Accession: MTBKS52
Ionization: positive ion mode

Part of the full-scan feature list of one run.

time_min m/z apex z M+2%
0.68 146.167 5.7e1 - -
0.68 146.171 5.8e1 - -
0.71 182.966 3.5e2 - -
0.71 112.010 2.7e2 - -
0.71 669.844 2.5e2 - -
0.71 640.890 2.5e2 - -
0.71 671.842 2.1e2 - -
0.71 413.887 2.0e2 - -
0.71 641.883 2.0e2 - -
0.71 638.893 2.0e2 - -
0.71 670.845 1.9e2 - -
0.71 224.996 1.6e2 - -
0.71 672.839 1.5e2 - -
0.71 382.934 1.5e2 - -
0.71 384.934 1.2e2 - -
0.71 444.837 1.2e2 - -
0.71 202.977 1.2e2 - -
0.71 268.954 1.1e2 - -
0.71 255.947 1.1e2 - -
0.71 701.800 1.1e2 - -
0.71 201.982 9.7e1 - -
0.71 183.969 9.7e1 - -
0.71 416.869 7.3e1 - -
0.71 385.930 7.2e1 - -
0.71 410.927 6.9e1 - -
0.71 703.789 6.4e1 - -
0.71 556.866 6.4e1 - -
0.71 526.912 6.0e1 - -
0.71 524.909 5.8e1 - -
0.71 412.930 5.7e1 - -
0.71 527.889 5.6e1 - -
0.71 330.860 5.5e1 - -
0.71 442.880 5.4e1 - -
0.71 269.956 5.2e1 - -
0.71 117.949 5.1e1 - -
0.72 110.002 7.9e2 - -
0.72 140.964 3.4e2 - -
0.72 213.920 3.3e2 - -
0.72 200.977 3.1e2 - -
0.72 225.993 1.8e2 - -
0.72 639.893 1.7e2 - -
0.72 128.023 1.5e2 - -
0.72 214.920 1.4e2 - -
0.72 151.040 1.3e2 - -
0.72 231.930 1.3e2 - -
0.72 700.793 1.1e2 - -
0.72 643.868 1.0e2 - -
0.72 383.936 9.8e1 - -
0.72 702.797 8.5e1 - -
0.72 215.920 7.2e1 - -
0.72 100.027 5.7e1 - -
0.72 301.904 5.5e1 - -
0.73 223.993 4.4e2 - -
0.73 254.948 2.9e2 - -
0.73 111.013 2.8e2 - -
0.73 114.991 1.6e2 - -
0.73 184.967 1.2e2 1 -
0.73 415.882 1.0e2 - -
0.73 441.884 6.2e1 - -
0.74 112.971 1.3e2 - -
0.74 299.905 1.0e2 - -
0.74 244.875 7.8e1 - -
0.74 300.907 7.4e1 - -
0.74 285.902 6.3e1 - -
0.76 320.870 7.8e2 - -
0.77 494.808 9.4e1 - -
0.78 526.762 3.2e2 - -
0.78 442.803 2.6e2 - -
0.78 426.829 1.4e2 - -
0.78 594.751 8.2e1 - -
0.79 274.878 6.6e2 - -
0.79 190.917 2.3e2 - -
0.79 380.773 2.0e2 - -
0.79 616.683 1.9e2 - -
0.79 276.878 1.7e2 - -
0.79 876.541 5.6e1 - -
0.79 290.850 2.6e3 - -
0.79 206.886 1.6e3 - -
0.79 122.926 1.1e3 - -
0.79 292.852 8.1e2 - -
0.79 208.890 4.3e2 - -
0.79 542.738 3.4e2 - -
0.79 124.927 1.9e2 - -
0.79 544.738 1.8e2 - -
0.79 528.761 1.6e2 - -
0.79 632.661 1.4e2 - -
0.79 460.774 1.4e2 - -
0.79 610.717 9.8e1 - -
0.79 946.553 6.1e1 - -
0.80 374.817 1.0e2 - -
0.80 670.679 5.6e1 - -
0.82 208.979 3.3e2 - -
0.82 204.875 2.1e2 - -
0.83 185.037 3.8e2 - -
0.83 296.073 7.6e1 - -
0.84 174.898 1.3e2 - -
0.84 105.114 8.8e1 - -
0.84 348.778 5.6e1 - -
0.85 258.115 1.2e2 - -
0.85 305.141 7.8e1 - -
0.85 134.051 6.2e1 - -
0.85 148.062 4.5e2 - -
0.85 130.051 3.9e2 - -
0.86 104.073 1.6e2 - -
0.86 215.024 1.6e2 - -
0.87 219.031 2.0e2 - -
0.87 147.080 1.9e2 - -
0.87 203.058 1.3e2 - -
0.89 455.120 7.6e2 1 -
0.90 138.056 3.7e2 - -
0.90 439.148 9.3e1 - -
0.90 249.041 5.3e1 - -
0.91 293.066 7.4e2 - -
0.91 517.014 8.7e1 - -
0.92 263.022 3.0e2 - -
0.92 148.065 2.2e2 - -
0.93 365.107 9.1e2 1 -
0.93 382.086 7.5e2 - -
0.93 543.138 6.7e2 - -
0.93 335.070 4.0e2 - -
0.93 325.118 3.5e2 - -
0.93 707.228 2.1e2 1 -
0.93 1407.447 1.1e2 - -
0.93 163.064 9.7e1 - -
0.93 523.198 9.1e1 - -
0.93 545.142 8.8e1 - -
0.93 514.133 8.5e1 - -
0.93 503.213 6.7e1 - -
0.94 383.085 5.8e2 - -
0.94 276.124 3.8e2 - -
0.94 127.042 2.1e2 - -
0.94 343.131 1.9e2 - -
0.94 484.124 1.4e2 - -
0.94 123.059 1.3e2 - -
0.94 349.077 1.3e2 - -
0.94 247.049 9.1e1 - -
0.94 279.054 6.7e1 - -
0.94 712.204 5.5e1 - -
0.94 152.062 5.3e1 - -
0.95 723.205 4.2e2 - -
0.95 738.162 1.4e2 - -
0.95 724.217 1.1e2 - -
0.95 145.055 9.6e1 - -
0.95 136.067 6.4e1 - -
0.95 673.181 5.8e1 - -
0.95 576.111 5.7e1 - -
0.96 643.175 9.8e1 - -
0.96 859.129 7.6e1 - -
0.97 118.089 1.4e2 - -
0.97 460.212 1.2e2 - -
0.97 517.012 1.1e2 - -
0.98 118.088 1.4e2 - -
0.99 277.032 6.3e1 - -
1.03 396.043 5.9e1 - -
1.12 242.996 1.1e2 1 -
1.14 277.972 7.1e1 - -
1.30 152.060 6.5e1 - -
1.31 118.089 1.6e2 - -
1.32 348.073 8.2e2 1 -
1.32 484.122 1.4e2 - -
1.32 146.096 1.0e2 - -
1.33 364.069 8.4e1 - -
1.33 277.033 7.2e1 1 -
1.34 185.013 8.9e1 - -
1.41 133.036 9.4e1 - -
1.43 150.062 1.4e2 - -
1.49 169.017 1.2e2 - -
1.50 242.995 1.4e2 - -
1.51 449.975 5.6e1 - -
1.53 437.980 1.2e2 - -
1.53 438.986 9.3e1 - -
1.54 393.989 1.7e2 1 -
1.54 139.006 1.2e2 - -
1.55 129.021 1.2e2 - -
1.78 123.045 4.4e2 1 -
1.78 165.057 4.2e2 1 -
1.78 514.136 8.3e1 - -
1.79 322.089 4.0e2 2 -
1.79 643.177 2.7e2 1 16
1.79 323.090 7.5e1 - -
1.80 130.054 6.0e1 - -
1.82 332.140 2.4e2 - -
1.83 113.037 1.1e2 - -
1.87 182.082 5.9e2 - -
1.87 165.057 4.0e2 - -
1.87 613.167 3.5e2 1 16
1.87 183.090 8.1e1 - -
1.87 147.048 7.0e1 - -
1.87 666.073 5.8e1 - -
1.88 307.083 4.1e2 2 -
1.88 484.121 1.3e2 - -
1.88 308.089 1.2e2 - -
1.88 346.060 9.5e1 1 -
1.88 355.083 7.5e1 - -
1.89 101.025 1.0e2 1 -
1.89 269.168 5.8e1 - -
1.91 170.047 5.4e1 - -
1.94 348.078 2.9e2 1 -
1.95 132.103 3.9e2 - -
1.98 269.115 3.5e2 - -
1.98 136.064 3.3e2 - -
2.04 132.102 5.5e2 - -
2.04 284.107 9.5e1 - -
2.05 152.061 1.5e2 - -
2.05 133.111 6.5e1 - -
2.11 346.120 1.1e2 1 -
2.16 229.162 1.1e2 1 -
2.19 261.152 8.0e1 - -
2.23 150.059 5.9e1 - -
2.39 217.160 6.2e1 - -
2.51 349.999 2.5e2 1 -
2.51 219.972 6.6e1 - -
2.52 247.967 7.3e1 - -
2.55 120.078 6.8e2 - -
2.55 167.096 1.6e2 - -
2.55 121.089 1.2e2 - -
2.55 131.053 6.8e1 - -
2.59 137.065 5.6e1 - -
2.66 203.143 6.0e1 - -
2.67 281.157 6.3e1 - -
2.73 219.137 1.6e2 - -
2.78 219.055 6.8e1 - -
2.85 219.054 5.6e1 - -
2.86 203.144 1.0e2 1 -
2.93 474.178 4.0e2 1 -
2.93 319.142 5.5e1 - -
3.04 298.102 1.6e2 - -
3.04 128.954 5.5e1 - -
3.05 501.130 2.1e2 - -
3.08 231.174 7.3e1 - -
3.09 235.149 1.1e2 - -
3.15 448.199 4.9e2 1 -
3.20 205.101 3.3e2 - -
3.20 189.077 1.4e2 1 -
3.20 206.108 5.7e1 - -
3.23 307.174 7.7e1 - -
3.27 561.254 1.5e2 - -
3.30 359.232 6.2e1 - -
3.33 261.151 5.2e1 - -
3.35 231.174 1.8e2 - -
3.46 787.242 5.5e1 1 -
3.50 611.165 6.4e1 - -
3.60 581.150 4.1e3 1 -
3.60 693.087 1.3e2 1 -
3.60 1161.309 1.1e2 1 -
3.60 613.142 9.1e1 - -
3.60 580.146 8.5e1 - -
3.60 563.145 7.9e1 - -
3.61 608.111 6.4e1 - -
3.64 177.059 1.2e2 - -
3.67 449.114 5.7e1 - -
3.70 401.165 7.9e1 - -
3.79 595.165 1.4e2 - -
3.79 680.082 6.9e1 - -
3.80 582.158 2.5e3 1 6
3.80 1161.308 1.8e2 1 -
3.80 613.145 1.5e2 1 -
3.80 563.146 1.4e2 1 16
3.80 1741.464 1.2e2 - -
3.80 608.111 1.0e2 2 -
3.80 1215.227 1.0e2 - -
3.80 1743.459 6.2e1 - -
3.80 597.147 5.7e1 - -
3.80 603.136 5.7e1 1 -
3.80 681.079 5.5e1 - -
3.81 580.150 1.8e2 - -
3.81 613.152 1.4e2 1 -
3.81 579.140 1.1e2 - -
3.84 727.213 5.5e1 - -
3.86 635.078 5.4e1 - -
3.87 245.192 1.4e2 - -
3.87 1145.310 6.8e1 - -
3.89 565.154 3.7e3 1 -
3.90 723.098 8.7e1 1 16
3.92 612.170 2.2e3 1 5
3.92 664.082 1.9e2 - -
3.92 449.113 1.9e2 - -
3.92 665.087 1.4e2 1 -
3.92 643.155 1.3e2 1 -
3.92 209.159 8.1e1 - -
3.92 1275.246 7.7e1 1 -
3.93 610.156 1.7e2 - -
3.93 609.147 6.9e1 - -
3.95 515.146 7.7e1 - -
3.97 128.955 5.3e1 - -
3.97 727.214 1.3e2 - -
3.98 422.167 6.5e1 - -
3.99 595.168 1.8e2 - -
4.00 595.174 2.0e2 - -
4.01 337.061 1.7e2 1 -
4.04 652.817 7.5e1 2 -
4.04 664.075 5.4e1 - -
4.05 618.072 7.7e1 - -
4.05 665.086 7.1e1 - -
4.05 619.077 6.4e1 - -
4.06 566.161 3.1e3 1 4
4.06 547.153 3.0e2 1 -
4.06 245.191 1.5e2 - -
4.07 957.143 9.3e1 - -
4.08 956.134 8.7e1 - -
4.08 1295.215 5.5e1 - -
4.08 340.077 7.0e2 - -
4.08 730.056 2.0e2 1 21
4.08 1068.125 1.1e2 - -
4.08 727.214 7.3e1 - -
4.09 341.089 1.4e2 - -
4.09 437.998 1.3e2 1 -
4.09 434.020 9.6e1 1 46
4.12 449.107 1.5e3 - -
4.12 450.117 3.6e2 1 -
4.12 151.042 7.0e1 - -
4.15 618.072 7.0e1 - -
4.16 565.152 4.5e3 - -
4.16 566.163 1.6e3 1 5
4.16 547.147 1.6e2 1 -
4.21 595.169 1.3e3 1 -
4.26 236.187 3.2e2 - -
4.28 649.091 1.6e2 - -
4.29 596.174 2.2e3 1 6
4.29 433.118 2.5e2 - -
4.29 648.085 1.9e2 - -
4.29 1242.249 1.1e2 1 33
4.30 433.121 2.5e2 - -
4.30 617.154 6.4e1 1 -
4.34 480.227 6.0e2 1 7
4.38 179.074 1.4e2 1 -
4.39 757.205 3.4e3 1 9
4.39 565.160 1.5e2 - -
4.39 197.084 8.0e1 - -
4.41 787.216 3.4e3 1 10
4.41 679.103 1.2e2 1 -
4.42 626.185 2.7e3 1 -
4.42 482.244 3.5e2 1 -
4.42 463.129 1.7e2 - -
4.42 678.091 1.7e2 - -
4.42 1302.271 8.6e1 1 -
4.43 647.164 5.5e1 - -
4.45 535.150 3.3e2 1 -
4.46 480.225 4.8e2 1 -
4.47 579.179 5.6e1 - -
4.50 482.243 2.5e2 1 -
4.51 801.235 6.7e1 - -
4.52 653.137 9.5e1 1 -
4.52 683.149 1.2e3 1 9
4.53 715.143 8.1e1 - -
4.53 332.223 5.8e1 - -
4.55 434.113 7.4e1 - -
4.56 433.116 2.8e2 - -
4.63 347.173 6.3e1 - -
4.64 339.075 4.3e2 - -
4.64 311.131 1.7e2 - -
4.64 669.174 1.2e2 1 -
4.65 503.195 6.8e2 1 6
4.65 341.143 1.6e2 - -
4.65 323.132 1.5e2 - -
4.65 538.237 1.4e2 - -
4.65 520.201 1.4e2 1 -
4.65 312.132 6.4e1 - -
4.66 593.156 1.1e2 - -
4.66 358.149 9.5e1 - -
4.67 757.199 1.4e2 - -
4.68 787.214 9.1e1 - -
4.68 147.046 2.6e2 - -
4.68 165.058 6.0e1 - -
4.71 463.128 3.1e2 1 -
4.73 449.112 2.3e2 - -
4.74 339.077 2.4e2 - -
4.74 655.190 7.9e1 - -
4.75 339.081 2.0e2 - -
4.77 321.065 8.2e1 1 -
4.85 801.226 7.5e3 1 9
4.85 855.151 7.0e1 - -
4.85 177.058 9.9e1 - -
4.86 741.207 2.1e3 1 11
4.86 493.138 7.5e2 1 -
4.87 771.215 8.0e3 1 9
4.87 331.083 7.1e2 1 -
4.87 774.224 1.8e2 - -
4.88 824.132 9.8e1 - -
4.88 825.139 9.0e1 - -
4.88 793.205 5.8e1 - -
4.90 655.194 4.2e2 1 -
4.90 385.129 7.2e1 - -
4.91 347.081 1.3e2 - -
4.98 182.194 7.7e1 1 -
4.99 671.185 8.4e1 - -
5.03 639.196 1.1e3 1 -
5.06 609.187 8.1e1 - -
5.06 655.195 8.1e1 - -
5.08 347.082 8.7e1 - -
5.09 577.162 4.4e2 1 7
5.09 509.131 6.2e1 - -
5.12 625.181 3.4e2 1 -
5.12 317.033 1.8e2 - -
5.12 741.209 2.2e2 1 11
5.12 317.036 1.6e2 1 -
5.13 569.196 7.3e1 1 -
5.13 595.183 5.2e1 - -
5.15 801.229 1.3e2 1 -
5.17 771.220 2.8e2 1 13
